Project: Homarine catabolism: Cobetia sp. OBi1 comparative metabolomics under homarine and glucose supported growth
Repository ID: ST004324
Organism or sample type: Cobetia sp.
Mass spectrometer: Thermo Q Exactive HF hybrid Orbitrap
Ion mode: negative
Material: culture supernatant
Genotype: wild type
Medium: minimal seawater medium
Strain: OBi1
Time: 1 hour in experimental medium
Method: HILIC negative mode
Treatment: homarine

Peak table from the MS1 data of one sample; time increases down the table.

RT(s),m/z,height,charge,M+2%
1181,214.081,2.8e5,-,-
1181,84.027,7.9e4,-,-
1181,194.906,6.2e4,-,-
1182,117.019,9.7e4,-,-
1182,156.041,5.1e4,-,-
1183,61.017,1.9e5,-,-
1183,280.906,6.7e4,-,-
1184,79.029,7.2e4,-,-
1184,61.027,6.2e4,-,-
1184,258.945,6.1e4,-,-
1185,141.001,1.8e5,-,-
1186,68.024,6.7e4,-,-
1186,115.003,5.1e4,-,-
1186,112.014,5.0e4,-,-
1187,212.133,5.7e4,-,-
1187,172.007,5.7e4,-,-
1188,110.043,1.9e5,-,-
1188,176.046,1.2e5,-,-
1188,85.040,8.0e4,-,-
1188,162.078,7.8e4,-,-
1188,176.058,6.0e4,-,-
1188,114.935,5.7e4,-,-
1189,146.024,7.3e4,-,-
1189,203.057,4.9e4,-,-
1190,165.041,6.3e4,-,-
1190,95.060,5.9e4,-,-
1190,121.059,5.5e4,-,-
1193,102.055,9.1e4,-,-
1193,142.040,7.7e4,-,-
1193,116.034,6.0e4,-,-
1193,218.068,5.7e4,-,-
1193,212.018,5.5e4,-,-
1194,61.027,9.1e4,-,-
1194,158.016,7.6e4,-,-
1194,117.055,4.7e4,-,-
1195,219.089,6.8e4,-,-
1196,135.067,8.3e4,-,-
1196,149.035,7.8e4,-,-
1196,208.950,6.2e4,-,-
1197,136.948,5.7e4,-,-
1198,135.030,1.5e5,-,-
1198,174.078,1.3e5,-,-
1198,137.046,1.3e5,-,-
1198,211.074,1.1e5,-,-
1198,151.062,1.1e5,-,-
1198,217.073,9.1e4,-,-
1198,162.078,8.0e4,-,-
1198,172.051,7.9e4,-,-
1198,135.039,6.8e4,-,-
1198,164.065,6.7e4,-,-
1198,203.057,6.4e4,-,-
1198,168.078,6.2e4,-,-
1198,147.056,6.1e4,-,-
1198,137.054,5.9e4,-,-
1198,220.084,5.7e4,-,-
1198,123.030,5.2e4,-,-
1198,122.072,5.1e4,-,-
1199,227.616,8.1e4,-,-
1200,311.170,3.3e5,-,-
1200,176.057,7.1e4,-,-
1202,167.057,4.8e4,-,-
1203,143.036,7.2e4,-,-
1203,94.963,5.2e4,-,-
1203,156.041,4.8e4,-,-
1204,325.185,3.3e5,-,-
1204,147.067,3.0e5,-,-
1204,186.078,2.8e5,-,-
1204,93.008,2.6e5,-,-
1204,202.073,2.5e5,-,-
1204,133.040,2.4e5,-,-
1204,173.047,2.0e5,-,-
1204,216.089,1.6e5,-,-
1204,179.057,1.4e5,-,-
1204,293.179,1.3e5,-,-
1204,284.268,1.2e5,-,-
1204,205.073,1.0e5,-,-
1204,200.094,1.0e5,-,-
1204,199.062,9.9e4,-,-
1204,162.030,9.4e4,-,-
1204,248.080,9.0e4,-,-
1204,243.100,8.9e4,-,-
1204,239.105,8.5e4,-,-
1204,132.020,8.5e4,-,-
1204,226.074,8.1e4,-,-
1204,182.057,7.9e4,-,-
1204,185.047,7.5e4,-,-
1204,125.071,6.7e4,-,-
1204,126.030,6.5e4,-,-
1204,242.105,6.3e4,-,-
1204,168.041,6.2e4,-,-
1204,141.066,6.1e4,-,-
1204,84.019,1.4e5,-,-
1204,94.004,1.1e5,-,-
1204,115.050,6.5e4,-,-
1204,172.070,5.6e4,-,-
1206,134.981,1.9e5,-,-
1206,153.030,5.6e4,-,-
1208,258.945,6.6e4,-,-
1209,214.934,5.5e4,-,-
1212,61.009,7.7e4,-,-
1212,406.903,6.2e4,-,-
1214,213.074,2.9e5,-,-
1214,242.105,6.9e4,-,-
1215,198.079,4.0e5,-,-
1215,172.062,4.0e5,-,-
1215,119.024,3.9e5,-,-
1215,161.046,3.8e5,-,-
1215,173.046,3.8e5,-,-
1215,133.040,3.7e5,-,-
1215,152.046,3.6e5,-,-
1215,144.056,3.6e5,-,-
1215,173.083,3.3e5,-,-
1215,146.035,3.3e5,-,-
1215,190.073,3.3e5,-,-
1215,166.062,3.1e5,-,-
1215,146.072,3.0e5,-,-
1215,116.024,2.7e5,-,-
1215,178.062,2.7e5,-,-
1215,150.030,2.6e5,-,-
1215,216.089,2.6e5,-,-
1215,140.046,2.6e5,-,-
1215,135.056,2.5e5,-,-
1215,120.019,2.4e5,-,-
1215,160.062,2.4e5,-,-
1215,96.056,2.4e5,-,-
1215,141.001,2.3e5,-,-
1215,184.063,2.3e5,-,-
1215,201.078,2.3e5,-,-
1215,134.072,2.1e5,-,-
1215,191.057,2.1e5,-,-
1215,89.013,2.1e5,-,-
1215,228.089,2.1e5,-,-
1215,179.057,2.1e5,-,-
1215,188.058,2.0e5,-,-
1215,94.004,2.0e5,-,-
1215,193.073,2.0e5,-,-
1215,117.020,2.0e5,-,-
1215,203.094,1.9e5,-,-
1215,225.090,1.9e5,-,-
1215,156.056,1.9e5,-,-
1215,204.089,1.9e5,-,-
1215,135.030,1.8e5,-,-
1215,147.030,1.8e5,-,-
1215,210.079,1.8e5,-,-
1215,137.046,1.8e5,-,-
1215,158.047,1.8e5,-,-
1215,174.067,1.8e5,-,-
1215,205.073,1.8e5,-,-
1215,183.067,1.7e5,-,-
1215,185.083,1.7e5,-,-
1215,176.046,1.6e5,-,-
1215,135.067,1.6e5,-,-
1215,165.078,1.6e5,-,-
1215,164.082,1.6e5,-,-
1215,169.051,1.6e5,-,-
1215,217.073,1.5e5,-,-
1215,191.093,1.5e5,-,-
1215,151.062,1.5e5,-,-
1215,135.019,1.5e5,-,-
1215,115.029,1.4e5,-,-
1215,159.030,1.4e5,-,-
1215,182.057,1.4e5,-,-
1215,196.063,1.4e5,-,-
1215,119.061,1.3e5,-,-
1215,162.078,1.3e5,-,-
1215,165.041,1.3e5,-,-
1215,176.083,1.2e5,-,-
1215,149.035,1.2e5,-,-
1215,180.078,1.2e5,-,-
1215,158.072,1.2e5,-,-
1215,157.011,1.2e5,-,-
1215,168.041,1.2e5,-,-
1215,153.030,1.2e5,-,-
1215,176.057,1.1e5,-,-
1215,200.058,1.1e5,-,-
1215,241.085,1.1e5,-,-
1215,172.051,1.1e5,-,-
1215,124.040,1.1e5,-,-
1215,141.066,1.1e5,-,-
1215,243.100,1.1e5,-,-
1215,117.045,1.1e5,-,-
1215,177.042,1.1e5,-,-
1215,255.100,9.9e4,-,-
1215,95.060,9.2e4,-,-
1215,162.030,9.1e4,-,-
1215,97.003,8.8e4,-,-
1215,215.094,8.7e4,-,-
1215,212.950,8.3e4,-,-
1215,234.100,8.0e4,-,-
1215,226.074,7.7e4,-,-
1215,181.073,7.6e4,-,-
1215,126.019,7.4e4,-,-
1215,192.078,7.4e4,-,-
1215,220.084,7.1e4,-,-
1215,119.035,6.0e4,-,-
1215,188.094,5.9e4,-,-
1215,168.077,5.8e4,-,-
1215,84.044,5.2e4,-,-
1215,112.003,5.2e4,-,-
1215,125.071,5.1e4,-,-
1216,103.039,7.9e4,-,-
1216,157.123,2.8e5,-,-
1216,68.024,6.3e4,-,-
1217,89.023,1.3e5,-,-
1217,126.030,1.0e5,-,-
1217,143.036,9.9e4,-,-
1217,284.268,7.6e4,-,-
1217,71.013,6.9e4,-,-
1217,157.086,6.1e4,-,-
1217,85.003,4.7e4,-,-
1218,194.906,5.3e4,-,-
1219,149.962,5.1e4,-,-
1220,143.107,2.1e5,-,-
1220,128.034,9.7e4,-,-
1220,214.934,7.1e4,-,-
1220,121.059,6.5e4,-,-
1220,170.028,5.0e4,-,-
1221,212.873,6.6e4,-,-
1221,148.113,6.5e4,-,-
1222,133.984,1.8e5,-,-
1223,227.058,1.0e5,-,-
1223,227.612,8.5e4,-,-
1223,94.040,8.0e4,-,-
1224,129.030,1.3e5,-,-
1224,219.089,1.0e5,-,-
1224,85.040,9.1e4,-,-
1224,137.054,8.4e4,-,-
1224,79.029,8.3e4,-,-
1224,172.007,7.5e4,-,-
1224,147.056,7.0e4,-,-
1224,215.069,6.6e4,-,-
1224,155.036,6.4e4,-,-
1224,239.105,6.3e4,-,-
1224,229.073,6.0e4,-,-
1224,123.038,5.9e4,-,-
1224,178.073,5.8e4,-,-
1225,69.008,2.4e5,-,-
1225,76.987,1.8e5,-,-
1225,164.065,7.2e4,-,-
1225,99.008,6.4e4,-,-
1225,93.019,6.0e4,-,-
1225,230.967,5.7e4,-,-
1225,88.039,5.6e4,-,-
1226,151.051,1.8e5,-,-
1226,108.056,1.7e5,-,-
1226,132.020,1.2e5,-,-
1226,115.014,1.2e5,-,-
1226,61.036,8.8e4,-,-
1226,211.074,8.5e4,-,-
1226,143.036,8.4e4,-,-
1226,226.074,8.3e4,-,-
1226,185.046,7.8e4,-,-
1226,246.100,6.4e4,-,-
1226,123.465,6.4e4,-,-
1226,99.055,6.1e4,-,-
1226,244.084,5.2e4,-,-
1226,172.071,5.2e4,-,-
1227,173.977,8.8e4,-,-
1229,141.030,1.2e5,-,-
1229,115.029,8.6e4,-,-
1229,136.014,7.5e4,-,-
1229,84.044,6.2e4,-,-
1229,124.040,5.5e4,-,-
1229,93.018,5.3e4,-,-
1229,112.014,4.9e4,-,-
1229,212.018,5.8e4,-,-
1230,61.017,2.7e5,-,-
1230,311.169,2.4e5,-,-
1230,230.105,9.3e4,-,-
1230,180.078,8.4e4,-,-
1230,152.035,7.8e4,-,-
1230,189.041,6.1e4,-,-
1230,158.055,4.8e4,-,-
1231,61.009,8.7e4,-,-
1232,165.019,6.6e4,-,-
1233,229.084,9.5e4,-,-
1233,240.089,9.2e4,-,-
1233,122.071,6.3e4,-,-
1234,107.037,7.5e4,-,-
1234,123.030,7.2e4,-,-
1234,246.930,5.5e4,-,-
1235,96.959,2.6e5,-,-
1235,84.019,1.9e5,-,-
1235,137.054,7.0e4,-,-
1235,116.034,6.9e4,-,-
1236,82.960,8.6e4,-,-
1236,158.016,6.9e4,-,-
1236,172.957,5.5e4,-,-
1236,238.095,5.2e4,-,-
1237,165.041,7.8e4,-,-
1237,211.282,7.0e4,-,-
1237,115.003,5.5e4,-,-
1238,248.080,1.1e5,-,-
1239,119.035,7.2e4,-,-
1239,168.041,6.3e4,-,-
1239,68.024,6.0e4,-,-
1239,121.059,5.4e4,-,-
1240,126.019,6.8e4,-,-
1240,206.068,5.5e4,-,-
1241,67.029,2.3e5,-,-
1241,61.027,7.9e4,-,-
1241,144.975,7.1e4,-,-
1241,185.046,6.6e4,-,-
1241,146.047,5.6e4,-,-
1242,99.019,3.6e5,-,-
1242,111.019,3.0e5,-,-
1242,110.043,2.0e5,-,-
1242,104.024,1.7e5,-,-
1242,205.073,1.2e5,-,-
1242,207.089,9.8e4,-,-
1242,169.051,8.9e4,-,-
1242,97.003,7.2e4,-,-
1242,155.036,7.2e4,-,-
1242,139.937,7.0e4,-,-
1242,180.041,7.0e4,-,-
1242,127.014,6.7e4,-,-
1242,99.055,5.9e4,-,-
1242,338.896,5.7e4,-,-
1242,108.032,5.3e4,-,-
1242,61.027,7.2e4,-,-
1242,186.933,6.3e4,-,-
1243,102.019,5.8e4,-,-
1243,322.919,5.7e4,-,-
1244,218.105,6.0e4,-,-
1245,117.055,5.8e4,-,-
1245,156.939,5.6e4,-,-
1246,215.094,6.2e4,-,-
1247,92.050,2.2e5,-,-
1248,101.023,2.9e5,-,-
1248,61.017,2.8e5,-,-
1248,218.068,9.5e4,-,-
1248,199.062,9.0e4,-,-
1248,107.037,8.3e4,-,-
1248,162.078,7.2e4,-,-
1248,176.065,7.0e4,-,-
1248,240.089,5.4e4,-,-
1249,227.612,9.3e4,-,-
1249,99.008,7.7e4,-,-
1249,172.071,5.9e4,-,-
1249,280.906,5.3e4,-,-
1250,210.974,6.5e4,-,-
1251,229.085,7.0e4,-,-
1251,189.042,5.8e4,-,-
1252,212.950,7.7e4,-,-
1252,283.630,6.0e4,-,-
1253,99.019,2.7e5,-,-
1253,88.003,1.8e5,-,-
1253,143.036,7.8e4,-,-
1253,97.003,7.7e4,-,-
1253,94.040,7.7e4,-,-
1253,172.957,7.5e4,-,-
1253,219.089,7.0e4,-,-
1254,103.039,7.8e4,-,-
1254,82.960,7.6e4,-,-
1254,117.020,1.1e5,-,-
1254,243.100,1.0e5,-,-
1254,217.073,8.6e4,-,-
1254,156.041,8.0e4,-,-
1254,241.085,7.2e4,-,-
1254,168.077,6.9e4,-,-
1254,167.057,6.8e4,-,-
1254,149.035,6.5e4,-,-
1254,155.046,5.8e4,-,-
1254,239.105,5.7e4,-,-
1254,140.035,5.2e4,-,-
1255,142.040,8.8e4,-,-
1255,157.086,6.1e4,-,-
1255,182.047,4.9e4,-,-
1256,93.019,4.7e4,-,-
1257,226.073,8.5e4,-,-
1257,172.051,8.4e4,-,-
1257,338.897,4.7e4,-,-
1258,143.484,6.5e4,-,-
1259,183.967,2.0e5,-,-
1259,172.957,6.3e4,-,-
1260,214.081,2.6e5,-,-
1260,368.942,1.5e5,-,-
1261,238.095,6.2e4,-,-
1261,126.055,4.8e4,-,-
1262,143.988,5.6e4,-,-
1262,139.937,5.5e4,-,-
1263,108.045,5.6e4,-,-
1264,194.906,5.8e4,-,-
1265,207.012,5.6e4,-,-
1265,127.014,5.1e4,-,-
1266,243.100,6.4e4,-,-
1266,230.967,6.0e4,-,-
1266,117.928,5.3e4,-,-
1266,222.930,4.8e4,-,-
1267,61.003,7.2e4,-,-
1267,158.908,7.2e4,-,-
1267,159.011,5.7e4,-,-
1267,280.906,5.6e4,-,-
1269,79.956,6.7e4,-,-
1269,185.010,4.8e4,-,-
1270,157.011,1.0e5,-,-
1270,148.112,6.5e4,-,-
1271,149.962,6.2e4,-,-
1271,61.008,5.5e4,-,-
1271,207.953,4.8e4,-,-
